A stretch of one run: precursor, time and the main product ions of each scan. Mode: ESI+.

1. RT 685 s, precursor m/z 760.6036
Major (> 10 %): m/z 760.601; 239.126; 520.427; 578.476; 362.339; 630.478
Minor (≤ 10 %): m/z 731.549; 731.607; 251.128; 662.530; 659.483; 674.490; 141.127; 696.574; 729.524

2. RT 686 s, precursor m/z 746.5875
Major (> 10 %): m/z 746.589; 154.044; 409.328
Minor (≤ 10 %): m/z 436.283; 714.562; 632.494; 321.260; 703.406; 483.300; 660.516

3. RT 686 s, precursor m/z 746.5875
Major (> 10 %): m/z 746.592; 715.561; 111.080; 239.123; 534.452; 642.498; 647.501; 646.476; 714.571; 219.207; 293.201
Minor (≤ 10 %): m/z 696.544; 717.536; 436.275; 615.495

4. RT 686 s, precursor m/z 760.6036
Major (> 10 %): m/z 728.580; 729.586; 184.074; 69.068; 660.495; 699.564; 658.496; 760.611; 85.026; 540.646; 631.500; 577.482; 699.610; 729.012; 743.599; 667.540; 254.118; 505.318

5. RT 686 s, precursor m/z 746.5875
Major (> 10 %): m/z 746.588; 518.416; 660.513; 490.425
Minor (≤ 10 %): m/z 679.517; 717.564; 520.428; 615.490; 559.429; 628.606

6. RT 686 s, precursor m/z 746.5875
Major (> 10 %): m/z 746.583; 465.291; 714.559; 506.420; 629.607; 349.214; 668.586; 716.582; 691.490; 532.431; 167.088; 138.052; 566.412; 571.302; 420.347; 492.341; 647.520; 479.298

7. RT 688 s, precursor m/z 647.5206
Major (> 10 %): m/z 647.524; 403.337; 264.271; 127.111; 617.501; 494.379
Minor (≤ 10 %): m/z 531.432

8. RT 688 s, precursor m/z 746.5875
Major (> 10 %): m/z 746.590; 561.435; 603.485
Minor (≤ 10 %): m/z 728.577; 129.090; 493.344; 535.405; 714.554; 717.549; 738.406; 684.554; 657.574

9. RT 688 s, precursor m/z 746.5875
Major (> 10 %): m/z 746.589; 684.555; 375.260; 98.034; 285.240; 628.604; 660.517; 138.054; 715.569; 121.103
Minor (≤ 10 %): m/z 630.602; 729.585; 543.428; 699.508; 532.434; 407.326; 619.430; 548.443

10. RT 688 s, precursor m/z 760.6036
Major (> 10 %): m/z 760.604
Minor (≤ 10 %): m/z 630.382; 732.608; 456.343; 560.482; 427.336; 743.524; 548.427; 573.406; 424.274; 673.452; 442.416

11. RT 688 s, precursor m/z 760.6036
Major (> 10 %): m/z 760.605; 71.050; 562.475; 660.516; 742.586; 535.430
Minor (≤ 10 %): m/z 520.427; 340.258; 661.512; 743.590; 644.539; 729.577; 491.334; 696.552; 728.590; 253.105; 661.119

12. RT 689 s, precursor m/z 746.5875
Major (> 10 %): m/z 746.591; 361.164; 730.551; 550.440; 439.300; 351.216; 714.547
Minor (≤ 10 %): m/z 647.524; 693.602; 483.308; 645.654

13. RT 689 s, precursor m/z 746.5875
Major (> 10 %): m/z 746.588; 714.561; 253.145; 243.133; 138.089; 687.557; 628.599; 715.577; 561.420; 263.159; 261.146; 208.033; 684.563; 534.448; 503.367
Minor (≤ 10 %): m/z 520.440; 728.581; 629.606

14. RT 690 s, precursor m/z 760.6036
Major (> 10 %): m/z 760.603; 450.288; 659.448; 716.615; 549.479
Minor (≤ 10 %): m/z 743.570; 575.521; 520.427; 645.523

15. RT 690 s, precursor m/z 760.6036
Major (> 10 %): m/z 760.600; 717.624; 522.397; 727.534; 563.423; 681.340; 169.100
Minor (≤ 10 %): m/z 663.481; 445.284; 576.497; 715.443; 493.337; 318.301; 660.516; 644.525; 532.330; 729.566; 655.522

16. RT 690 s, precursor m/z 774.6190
Major (> 10 %): m/z 774.617; 463.307; 519.401; 660.521
Minor (≤ 10 %): m/z 616.460; 742.586; 719.395; 463.350

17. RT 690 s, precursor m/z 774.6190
Major (> 10 %): m/z 774.618; 744.575; 304.229; 659.447; 57.071; 710.562; 712.575; 311.269; 691.527; 136.035; 498.318; 291.270; 673.460; 711.572; 519.364; 743.596; 168.076
Minor (≤ 10 %): m/z 742.586

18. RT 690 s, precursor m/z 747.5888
Major (> 10 %): m/z 173.059; 409.231; 628.587; 646.519; 149.128; 364.283; 718.579

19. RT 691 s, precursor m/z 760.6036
Major (> 10 %): m/z 760.602; 557.453
Minor (≤ 10 %): m/z 519.394; 496.274; 730.562; 321.276; 676.492

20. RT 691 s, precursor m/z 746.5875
Major (> 10 %): m/z 746.590; 289.138; 476.403; 562.441
Minor (≤ 10 %): m/z 629.479; 507.304; 490.299; 615.482; 536.396; 660.516; 717.526; 697.539; 643.537; 729.162

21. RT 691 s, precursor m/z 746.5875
Major (> 10 %): m/z 746.587; 714.563; 716.545; 311.256; 660.511; 717.518; 605.463; 577.491; 280.233; 233.223; 155.049; 449.261; 451.260; 180.105; 600.544; 715.579
Minor (≤ 10 %): m/z 549.463; 659.449

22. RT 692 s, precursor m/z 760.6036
Major (> 10 %): m/z 760.603; 728.581; 563.482; 727.559; 649.408
Minor (≤ 10 %): m/z 447.315; 536.326; 698.576; 697.501; 732.594; 715.510; 394.261; 579.529; 729.590; 664.518; 476.404; 448.370; 743.583

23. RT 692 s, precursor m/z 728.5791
Major (> 10 %): m/z 728.579; 477.405
Minor (≤ 10 %): m/z 520.438; 184.069; 421.356; 643.502

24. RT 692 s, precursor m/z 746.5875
Major (> 10 %): m/z 746.589; 85.027; 731.501; 534.442; 304.197; 285.245; 155.106
Minor (≤ 10 %): m/z 661.518; 660.511; 591.464; 550.930; 550.554

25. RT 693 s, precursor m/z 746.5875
Major (> 10 %): m/z 149.131; 746.585; 174.094; 689.508; 628.631; 184.068; 715.562; 660.519; 449.364; 716.689; 619.428; 448.345; 647.139; 129.074; 661.512; 715.973
Minor (≤ 10 %): m/z 683.545; 520.427

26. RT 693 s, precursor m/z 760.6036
Major (> 10 %): m/z 760.601; 730.562
Minor (≤ 10 %): m/z 340.147; 661.508; 493.383; 731.597; 562.474; 673.453; 728.664; 658.546; 686.536; 728.568; 589.477; 596.441; 550.426; 647.518; 696.545; 519.472

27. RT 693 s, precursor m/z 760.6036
Major (> 10 %): m/z 660.511; 424.211; 430.193; 661.511; 630.522; 206.150; 729.582; 729.744; 339.194
Minor (≤ 10 %): m/z 233.116; 638.512; 698.562; 696.543; 715.566; 730.599; 728.565

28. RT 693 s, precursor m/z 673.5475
Major (> 10 %): m/z 673.547; 388.296; 426.375

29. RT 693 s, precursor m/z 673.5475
Major (> 10 %): m/z 387.297; 673.545; 388.302; 322.170; 642.535
Minor (≤ 10 %): m/z 383.319

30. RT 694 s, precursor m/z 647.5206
Major (> 10 %): m/z 647.520; 618.512; 331.227; 317.201; 630.539; 629.562; 350.232

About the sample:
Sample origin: Tunicata
Instrument: 6545 Q-TOF LC/MS
Preparation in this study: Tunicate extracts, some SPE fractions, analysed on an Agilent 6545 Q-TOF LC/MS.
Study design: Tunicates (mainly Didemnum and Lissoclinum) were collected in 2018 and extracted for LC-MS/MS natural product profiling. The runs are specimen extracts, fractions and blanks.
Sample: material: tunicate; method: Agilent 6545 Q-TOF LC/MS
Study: South African Tunicate 2018 collection in Algoa Bay
Keywords: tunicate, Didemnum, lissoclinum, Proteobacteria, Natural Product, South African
